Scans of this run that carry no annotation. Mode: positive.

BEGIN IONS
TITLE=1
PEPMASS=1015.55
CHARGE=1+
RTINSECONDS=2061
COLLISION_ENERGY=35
853.32 100
639.47 64
895.50 62
604.97 34
570.97 29
799.44 27
579.94 24
707.18 23
962.44 23
997.04 22
561.76 20
952.47 19
566.47 18
547.47 17
640.68 15
770.85 14
692.53 14
609.39 13
543.32 12
677.42 12
844.60 11
812.14 10
647.41 10
857.59 10
350.01 10
590.99 9
485.13 9
769.37 8
END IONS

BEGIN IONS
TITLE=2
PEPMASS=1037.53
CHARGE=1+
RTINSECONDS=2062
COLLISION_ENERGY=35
879.39 100
1019.43 75
769.35 56
695.28 51
837.46 41
951.43 38
754.27 34
767.26 23
809.36 22
547.15 22
685.21 20
838.47 16
795.32 16
725.25 16
591.32 15
705.42 14
711.37 13
781.31 13
921.38 12
855.41 12
689.32 11
686.25 11
770.37 11
605.35 10
621.38 10
713.41 8
675.29 8
363.16 8
END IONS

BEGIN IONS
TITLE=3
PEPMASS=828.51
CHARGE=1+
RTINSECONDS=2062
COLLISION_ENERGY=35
505.23 100
565.03 61
667.33 43
536.46 26
457.41 24
495.19 24
654.22 22
527.83 22
611.57 21
533.27 21
585.38 20
376.90 19
537.40 18
755.94 17
653.45 17
453.35 16
618.86 15
396.19 15
624.32 14
769.28 13
425.44 13
726.33 13
810.12 13
732.30 13
622.32 12
471.01 12
669.43 11
636.84 10
END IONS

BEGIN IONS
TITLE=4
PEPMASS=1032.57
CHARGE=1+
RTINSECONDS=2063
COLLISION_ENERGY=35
870.47 100
695.31 60
846.41 59
925.74 43
730.93 41
1014.02 39
739.22 38
1014.83 36
756.64 34
929.45 31
755.21 29
917.26 27
832.91 26
1000.59 23
954.57 23
548.09 21
613.44 19
708.43 19
912.31 18
903.18 10
681.09 10
END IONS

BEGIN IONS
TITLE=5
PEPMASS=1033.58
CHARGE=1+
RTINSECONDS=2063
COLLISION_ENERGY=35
1015.16 100
789.26 94
695.31 72
637.45 66
667.49 52
871.42 52
673.42 50
741.16 40
380.19 39
975.36 39
942.71 37
954.50 36
853.19 35
527.35 33
830.78 29
655.70 28
859.42 28
785.44 26
692.84 25
982.54 22
654.77 21
469.27 20
765.32 19
331.29 18
879.08 18
343.94 17
699.78 17
854.06 16
END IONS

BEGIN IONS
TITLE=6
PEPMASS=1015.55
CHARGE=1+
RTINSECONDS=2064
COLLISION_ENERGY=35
895.20 100
991.93 61
489.65 60
691.38 44
570.94 38
613.27 36
727.41 36
553.26 33
326.82 33
807.98 33
610.00 32
969.60 31
349.37 30
528.56 27
835.79 23
952.01 23
519.40 22
852.88 22
639.43 20
617.20 20
719.14 18
928.46 18
802.36 18
368.61 16
640.43 16
924.73 16
663.64 16
853.61 16
END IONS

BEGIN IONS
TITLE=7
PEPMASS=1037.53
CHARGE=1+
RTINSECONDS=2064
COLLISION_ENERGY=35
879.43 100
1019.46 73
769.44 52
695.32 42
837.44 37
951.47 34
754.37 33
547.28 31
685.21 25
795.31 24
767.35 21
809.34 20
711.40 17
838.40 16
725.33 16
855.41 16
921.34 15
781.29 15
675.40 14
705.24 13
689.34 12
768.83 11
629.28 11
753.57 11
533.30 10
770.32 10
686.16 10
621.31 9
END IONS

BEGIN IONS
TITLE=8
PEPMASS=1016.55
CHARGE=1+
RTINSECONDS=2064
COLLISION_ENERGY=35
988.47 100
441.07 62
762.22 53
845.15 51
1016.64 46
913.52 45
463.13 33
832.27 6
END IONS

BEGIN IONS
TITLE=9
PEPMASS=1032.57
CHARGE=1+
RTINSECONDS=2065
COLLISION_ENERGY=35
1014.29 100
870.32 100
827.62 73
575.78 68
997.72 60
697.10 53
950.82 43
695.33 42
747.57 40
802.77 40
947.08 36
809.50 31
394.56 29
931.29 28
870.93 27
954.24 23
729.63 20
630.51 18
706.34 17
877.01 16
920.35 15
886.70 13
851.70 12
END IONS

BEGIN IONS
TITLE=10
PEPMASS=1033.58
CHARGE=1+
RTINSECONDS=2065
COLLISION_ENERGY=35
1015.34 100
526.07 55
695.28 48
861.94 40
491.35 38
693.36 33
851.81 33
721.83 30
986.77 25
360.86 25
705.27 24
853.30 24
608.06 24
534.10 20
959.48 20
933.67 19
684.84 19
859.75 18
948.06 18
839.32 13
533.47 13
551.56 11
999.80 11
532.70 10
741.24 9
673.52 9
671.42 8
848.35 8
END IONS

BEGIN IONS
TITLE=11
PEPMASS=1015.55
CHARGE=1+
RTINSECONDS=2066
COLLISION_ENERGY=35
853.47 100
852.33 55
349.12 45
956.46 44
613.59 39
974.17 28
521.20 28
969.29 28
644.73 24
994.66 24
543.39 23
757.89 20
968.55 19
637.51 19
647.73 18
693.45 17
910.43 17
731.10 16
621.13 16
791.94 16
983.06 16
622.63 16
997.68 15
665.24 15
365.32 14
673.40 14
880.70 13
642.53 13
END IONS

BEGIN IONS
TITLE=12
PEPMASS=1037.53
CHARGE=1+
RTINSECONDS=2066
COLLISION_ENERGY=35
879.45 100
1019.54 61
695.41 53
769.35 44
837.34 36
754.39 33
951.37 28
685.25 23
838.31 23
795.41 22
547.33 20
767.29 17
855.57 16
705.45 15
675.45 15
725.27 14
689.33 14
591.16 14
809.40 14
363.14 13
711.19 12
921.40 11
768.58 11
745.38 10
619.33 9
535.08 9
781.24 9
686.29 9
END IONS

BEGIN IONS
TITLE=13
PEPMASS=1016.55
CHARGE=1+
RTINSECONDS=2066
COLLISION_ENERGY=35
854.39 100
706.58 86
901.05 60
836.46 54
640.55 51
660.95 49
951.23 49
953.65 41
982.66 35
650.44 35
837.08 20
703.37 20
903.60 16
988.88 13
887.38 10
980.39 8
END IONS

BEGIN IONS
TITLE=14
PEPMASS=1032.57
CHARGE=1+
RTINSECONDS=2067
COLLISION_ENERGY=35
853.21 100
903.78 76
954.45 53
869.54 35
591.78 31
443.01 30
923.76 26
1014.08 20
689.48 15
END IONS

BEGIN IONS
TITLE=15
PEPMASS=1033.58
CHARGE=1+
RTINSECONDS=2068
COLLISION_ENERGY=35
741.40 100
903.61 62
864.51 57
597.38 41
749.61 40
1001.55 40
863.24 35
781.57 32
871.48 28
951.46 24
987.20 24
695.31 23
963.58 19
973.19 17
841.06 16
729.30 15
727.33 15
735.41 15
533.69 14
914.45 13
757.32 13
937.81 12
739.26 12
605.02 11
413.19 8
663.15 7
777.26 7
717.47 5
END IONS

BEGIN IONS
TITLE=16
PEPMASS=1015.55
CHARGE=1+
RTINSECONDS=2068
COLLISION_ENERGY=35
997.30 100
853.31 76
895.41 56
852.54 47
655.71 43
982.97 41
946.25 41
930.09 40
670.41 38
961.38 37
851.34 36
483.18 34
745.46 30
659.41 29
401.46 28
639.22 28
952.26 28
522.53 27
349.25 27
835.24 26
909.03 25
889.19 24
505.31 22
929.36 20
887.63 20
771.11 19
678.38 19
821.50 19
END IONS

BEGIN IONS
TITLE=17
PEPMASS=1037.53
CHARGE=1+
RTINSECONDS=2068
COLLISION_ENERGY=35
879.55 100
1019.47 77
695.32 76
769.26 46
837.39 43
754.27 36
951.33 28
795.33 23
767.28 21
547.30 21
745.27 20
685.26 20
921.41 19
809.42 18
675.33 16
705.41 15
725.28 15
855.51 13
713.21 13
711.31 13
591.18 13
838.33 12
781.33 12
689.23 12
533.26 12
939.37 11
909.46 11
935.49 11
END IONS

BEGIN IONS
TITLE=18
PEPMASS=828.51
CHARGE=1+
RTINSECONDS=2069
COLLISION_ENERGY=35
505.22 100
623.29 71
810.93 53
537.21 48
653.38 46
501.38 45
455.02 41
810.09 38
769.50 36
607.47 34
533.48 33
553.70 29
765.35 29
772.54 27
565.40 26
709.20 25
356.17 24
717.74 24
729.51 23
503.17 22
764.75 21
634.15 19
563.41 18
551.02 18
731.22 17
298.31 17
282.39 16
442.14 16
END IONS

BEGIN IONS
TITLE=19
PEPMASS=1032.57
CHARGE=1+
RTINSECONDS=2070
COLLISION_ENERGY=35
692.69 100
540.38 65
740.58 49
940.64 41
871.35 39
912.39 37
761.47 32
919.10 29
998.53 28
870.39 25
1014.38 19
519.18 18
END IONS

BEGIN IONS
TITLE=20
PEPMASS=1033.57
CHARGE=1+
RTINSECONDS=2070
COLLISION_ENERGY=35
695.24 100
904.66 40
741.05 40
989.45 37
740.37 34
997.46 29
1014.88 29
533.38 26
807.46 23
945.40 23
693.56 21
1003.94 21
709.67 19
947.69 19
873.52 18
871.58 15
923.54 15
924.65 15
973.32 14
935.29 13
765.52 13
938.08 12
841.40 12
526.91 11
963.41 9
479.13 9
579.27 8
961.55 7
END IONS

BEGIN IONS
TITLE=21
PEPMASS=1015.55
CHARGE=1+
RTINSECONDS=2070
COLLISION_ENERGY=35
868.50 100
901.72 66
595.47 53
491.76 53
998.07 49
361.14 48
994.30 47
977.87 47
913.31 39
529.73 38
468.44 38
853.60 34
926.86 32
895.30 31
349.26 31
563.04 31
850.48 28
594.28 27
968.31 27
851.26 27
763.49 24
639.30 22
663.27 22
643.17 22
293.40 22
788.53 21
874.49 18
991.37 18
END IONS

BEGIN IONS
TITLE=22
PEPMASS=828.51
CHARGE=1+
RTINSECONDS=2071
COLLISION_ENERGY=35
564.97 100
692.59 94
505.17 91
667.52 90
697.36 85
737.05 70
810.37 68
533.44 66
753.73 58
537.18 56
635.23 56
653.33 52
770.58 52
623.38 51
682.85 46
506.24 44
519.61 44
518.22 44
319.27 42
782.19 41
553.48 39
648.32 38
709.38 36
739.72 32
747.09 31
722.67 30
567.25 30
727.23 28
END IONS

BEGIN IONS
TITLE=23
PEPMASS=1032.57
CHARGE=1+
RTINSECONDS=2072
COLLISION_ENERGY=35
998.50 100
869.80 97
945.94 85
956.76 50
688.47 50
923.41 49
886.47 49
432.94 46
909.40 41
579.11 29
695.60 7
END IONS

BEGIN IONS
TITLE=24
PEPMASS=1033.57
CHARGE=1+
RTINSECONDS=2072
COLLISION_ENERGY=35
871.23 100
380.32 84
695.37 72
666.77 68
1003.61 55
853.34 49
1015.38 40
659.03 34
776.54 32
523.21 31
503.11 29
713.30 29
907.64 27
987.71 25
693.42 24
579.40 23
711.43 23
989.89 22
763.59 21
729.26 20
799.55 20
445.36 17
833.52 16
593.49 16
709.19 15
791.17 14
741.16 14
935.47 14
END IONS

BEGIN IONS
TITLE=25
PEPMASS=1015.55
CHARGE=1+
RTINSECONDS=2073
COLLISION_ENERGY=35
853.23 100
999.03 63
349.33 57
910.93 37
654.11 36
940.51 29
969.23 25
565.32 23
628.53 22
727.54 22
639.19 21
561.44 21
997.75 21
979.55 20
895.28 20
928.24 19
852.25 19
842.46 18
670.45 18
955.17 17
348.26 17
621.67 17
489.35 16
503.37 15
537.87 15
691.09 15
494.25 14
600.59 14
END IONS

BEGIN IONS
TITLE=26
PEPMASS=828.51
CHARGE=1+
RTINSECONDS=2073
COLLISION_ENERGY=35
810.77 100
537.28 96
505.35 88
533.49 81
565.17 81
553.57 79
804.92 58
743.24 51
796.09 45
754.14 44
442.56 39
654.26 39
752.95 38
684.31 38
501.27 37
746.59 35
363.11 35
555.34 35
667.21 32
620.29 29
692.91 28
765.31 27
742.07 26
519.13 26
546.22 25
696.39 24
613.78 23
679.61 23
END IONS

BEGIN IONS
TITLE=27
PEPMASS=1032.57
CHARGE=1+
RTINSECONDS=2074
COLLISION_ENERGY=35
397.22 100
1014.46 44
871.43 44
740.11 40
832.67 38
870.39 36
456.30 25
998.63 25
957.41 20
972.82 15
923.45 14
875.32 13
675.54 12
802.72 12
420.99 11
END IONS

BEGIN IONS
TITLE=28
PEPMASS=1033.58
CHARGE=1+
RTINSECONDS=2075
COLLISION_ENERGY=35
741.21 100
300.20 87
785.16 87
817.51 69
871.40 68
769.21 68
579.40 63
493.37 61
753.83 56
533.54 50
527.21 44
928.98 44
924.50 32
695.42 30
1008.50 29
944.72 28
935.46 27
742.62 24
587.12 23
497.14 22
987.57 22
986.92 21
513.13 19
664.60 17
543.35 16
1003.73 15
997.76 15
907.55 14
END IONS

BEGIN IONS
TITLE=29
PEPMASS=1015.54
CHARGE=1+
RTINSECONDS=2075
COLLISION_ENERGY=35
639.48 100
637.28 83
852.37 66
349.32 53
997.46 52
768.38 52
968.38 44
462.34 42
829.48 38
543.41 38
621.45 30
790.45 29
969.37 28
703.21 27
934.64 25
913.36 24
533.10 24
673.31 24
557.03 22
853.24 21
904.54 21
741.18 21
751.35 19
695.56 19
867.37 18
955.55 18
503.43 18
378.59 18
END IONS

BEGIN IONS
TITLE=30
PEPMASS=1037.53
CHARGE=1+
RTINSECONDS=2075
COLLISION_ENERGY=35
879.39 100
1019.49 63
695.30 44
769.39 38
754.27 37
951.35 36
767.34 31
591.30 31
837.42 30
685.16 27
675.36 22
795.39 22
547.21 21
809.32 18
855.48 17
745.26 15
838.38 14
921.29 14
605.12 13
689.29 13
935.32 12
705.33 12
621.33 11
713.39 11
875.42 11
629.22 11
686.29 10
725.18 10
END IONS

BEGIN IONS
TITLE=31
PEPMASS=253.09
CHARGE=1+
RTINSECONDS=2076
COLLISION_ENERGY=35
151.19 100
225.13 14
239.12 11
197.22 7
238.12 5
152.23 5
129.08 4
END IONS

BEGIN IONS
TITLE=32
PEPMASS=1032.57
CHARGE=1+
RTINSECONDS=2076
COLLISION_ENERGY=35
1014.22 100
746.55 66
447.05 58
1015.21 54
505.32 51
936.30 49
763.03 45
740.24 39
408.44 36
827.54 36
944.56 31
667.50 25
972.01 25
988.48 22
501.09 19
870.63 17
725.73 10
END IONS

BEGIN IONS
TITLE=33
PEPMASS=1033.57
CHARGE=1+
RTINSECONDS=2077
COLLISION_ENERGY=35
1015.24 100
741.03 45
556.95 44
589.35 40
975.48 29
673.08 26
1003.75 25
373.31 24
639.44 22
527.39 21
870.81 20
841.24 19
912.24 19
853.55 17
490.05 17
435.71 16
987.29 15
708.89 15
896.71 15
292.41 14
764.48 13
349.23 13
695.43 13
899.49 12
728.36 12
496.90 12
729.15 12
588.48 11
END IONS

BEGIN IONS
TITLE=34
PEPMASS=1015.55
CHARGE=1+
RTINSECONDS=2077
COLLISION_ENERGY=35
997.41 100
655.39 79
639.52 74
858.56 46
742.94 45
814.41 45
916.46 44
853.63 38
523.68 37
619.58 35
887.19 32
994.19 30
365.22 30
672.29 28
673.17 27
621.07 27
843.48 26
462.06 26
476.40 26
349.13 25
559.45 25
955.18 24
691.18 24
987.33 24
968.77 24
852.82 23
963.42 22
435.18 21
END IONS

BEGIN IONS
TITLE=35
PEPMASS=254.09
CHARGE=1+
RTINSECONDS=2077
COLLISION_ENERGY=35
151.07 100
152.20 28
238.15 17
225.07 11
129.09 8
185.18 6
226.18 5
238.92 5
198.24 5
130.15 5
END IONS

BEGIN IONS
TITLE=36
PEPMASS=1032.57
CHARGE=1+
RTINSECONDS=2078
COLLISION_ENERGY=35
798.28 100
1011.97 89
516.11 85
1013.98 70
899.55 52
613.73 51
741.08 51
946.32 49
681.08 46
349.08 40
612.50 37
1014.64 35
411.36 34
998.74 34
367.39 30
809.56 25
517.28 22
801.77 20
870.72 17
629.05 15
757.24 11
912.08 11
END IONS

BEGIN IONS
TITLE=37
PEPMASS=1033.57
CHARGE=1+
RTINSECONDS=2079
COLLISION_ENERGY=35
526.82 100
782.97 64
943.34 63
1015.42 55
681.36 43
952.42 38
741.34 36
329.47 35
696.97 32
695.27 31
760.11 30
779.63 30
683.71 27
949.22 27
759.33 26
756.10 26
295.10 25
933.53 24
871.52 23
973.65 23
843.72 22
1003.45 19
289.20 19
709.52 18
837.64 18
803.93 18
505.06 16
983.22 16
END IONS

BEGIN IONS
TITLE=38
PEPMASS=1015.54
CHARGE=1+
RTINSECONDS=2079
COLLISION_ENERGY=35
997.30 100
655.36 56
853.52 55
559.18 43
777.35 36
365.28 35
473.20 34
639.68 31
401.51 28
366.89 26
852.63 25
884.42 25
642.13 24
673.45 23
903.58 23
960.64 22
932.71 20
549.27 20
883.51 20
668.26 19
819.53 19
575.46 18
502.39 18
893.28 18
688.47 18
838.91 17
875.06 16
923.68 15
END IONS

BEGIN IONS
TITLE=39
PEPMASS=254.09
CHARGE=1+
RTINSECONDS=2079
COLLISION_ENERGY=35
151.13 100
152.14 29
238.15 16
129.12 8
239.11 7
225.23 6
184.99 5
END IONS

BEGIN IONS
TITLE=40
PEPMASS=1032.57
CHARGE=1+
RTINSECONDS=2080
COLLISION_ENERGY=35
473.38 100
870.26 96
799.43 75
982.51 72
996.21 65
590.12 61
852.54 54
1014.79 52
760.39 51
705.68 45
740.20 43
334.11 38
867.28 37
988.69 30
944.30 29
851.52 20
989.39 19
391.64 19
1000.61 19
349.16 18
759.10 16
END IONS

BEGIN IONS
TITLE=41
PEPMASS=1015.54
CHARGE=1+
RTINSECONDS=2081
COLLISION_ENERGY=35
853.45 100
673.55 71
655.49 69
997.25 65
691.15 53
856.02 42
425.20 35
571.27 34
765.26 33
559.53 32
617.73 31
861.03 27
358.96 25
527.10 24
600.94 24
367.21 23
621.37 22
788.39 21
701.21 21
977.50 19
971.71 19
620.44 18
773.26 18
789.49 18
557.30 17
937.37 17
503.52 17
916.39 16
END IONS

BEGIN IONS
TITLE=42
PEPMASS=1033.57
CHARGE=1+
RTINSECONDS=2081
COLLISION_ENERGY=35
695.46 100
853.49 99
741.30 62
527.17 61
727.66 61
1009.28 53
379.16 53
673.07 44
841.24 40
869.39 38
945.72 35
870.64 33
503.31 32
927.57 32
368.81 32
789.55 30
1015.52 29
955.38 29
565.11 28
1014.72 28
793.94 27
899.04 27
742.27 26
935.09 23
858.17 22
825.15 20
857.43 19
638.51 19
END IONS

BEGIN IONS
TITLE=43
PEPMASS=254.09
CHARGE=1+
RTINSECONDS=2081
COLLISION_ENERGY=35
151.23 100
152.25 26
238.14 16
129.16 11
239.18 11
226.24 6
183.01 5
168.15 4
END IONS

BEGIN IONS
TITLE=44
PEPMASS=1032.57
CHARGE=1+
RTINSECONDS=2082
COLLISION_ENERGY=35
474.16 100
535.15 95
1003.28 60
722.05 50
852.26 46
844.31 42
946.48 32
1014.31 26
720.97 20
974.36 19
912.26 18
693.17 17
776.07 17
END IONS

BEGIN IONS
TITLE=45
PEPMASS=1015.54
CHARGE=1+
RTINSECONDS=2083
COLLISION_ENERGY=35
637.33 100
349.16 96
451.33 57
621.55 51
781.60 49
369.06 49
619.28 40
959.23 37
930.52 34
293.35 34
529.55 33
647.73 32
626.64 32
852.52 32
799.07 31
909.62 31
655.47 30
853.54 30
841.21 29
624.38 28
928.30 28
405.44 27
520.08 26
557.63 26
711.20 26
965.35 23
503.45 23
399.45 23
END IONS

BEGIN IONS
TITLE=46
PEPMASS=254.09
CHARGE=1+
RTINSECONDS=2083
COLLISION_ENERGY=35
151.09 100
152.11 30
239.16 9
129.14 9
225.18 7
130.17 6
226.14 6
238.03 5
197.12 5
167.27 5
198.19 5
END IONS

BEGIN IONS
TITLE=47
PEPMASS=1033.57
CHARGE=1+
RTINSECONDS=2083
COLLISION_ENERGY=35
1015.42 100
942.77 69
592.37 61
987.39 49
765.35 44
709.46 41
421.30 35
871.30 33
597.14 32
743.44 31
378.40 30
595.58 28
735.23 27
853.30 26
727.20 26
695.52 25
564.50 25
533.55 24
947.93 24
852.63 23
373.27 19
511.86 18
969.68 16
535.33 16
356.26 16
606.18 15
443.76 13
711.38 12
END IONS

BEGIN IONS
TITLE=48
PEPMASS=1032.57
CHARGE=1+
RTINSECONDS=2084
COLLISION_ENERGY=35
818.60 100
1014.09 85
526.61 82
681.38 69
870.28 68
954.65 57
534.85 34
567.50 32
1000.34 30
577.03 25
918.96 18
903.14 17
END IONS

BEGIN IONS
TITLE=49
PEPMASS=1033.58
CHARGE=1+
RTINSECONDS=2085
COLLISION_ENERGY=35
996.39 100
567.68 92
380.22 65
871.35 64
566.30 52
526.15 40
814.14 38
937.32 37
755.12 35
870.65 35
797.40 34
564.09 32
818.52 28
549.63 25
709.48 24
462.07 24
533.26 22
461.34 22
904.45 20
974.89 19
444.24 19
987.51 17
997.40 16
841.43 16
406.34 15
808.42 15
292.76 14
999.71 13
END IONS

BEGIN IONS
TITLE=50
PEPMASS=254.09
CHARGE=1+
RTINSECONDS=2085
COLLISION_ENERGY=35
151.12 100
152.17 25
238.03 14
239.13 6
103.27 6
225.15 5
129.14 4
198.20 4
END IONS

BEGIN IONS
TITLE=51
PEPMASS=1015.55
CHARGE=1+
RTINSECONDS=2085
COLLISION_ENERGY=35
639.00 100
559.34 100
655.25 88
990.92 82
789.63 71
853.28 67
561.18 55
502.90 54
331.34 52
938.97 49
365.24 46
994.56 45
620.95 45
681.25 38
720.54 37
871.71 34
979.05 34
691.38 32
637.47 29
787.10 29
521.34 29
770.83 27
883.21 27
997.13 27
886.82 26
974.45 25
850.87 25
338.55 25
END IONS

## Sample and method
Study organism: Arabidopsis thaliana
Acquired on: LTQ-FT (Thermo Fisher Scientific)
Run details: organism: Arabidopsis thaliana; genotype: wild-type; tissue: leaf; isolate: KDRI2022_SE20_AT0001
Study: Arabidopsis thaliana leaf metabolite analysis for a software test
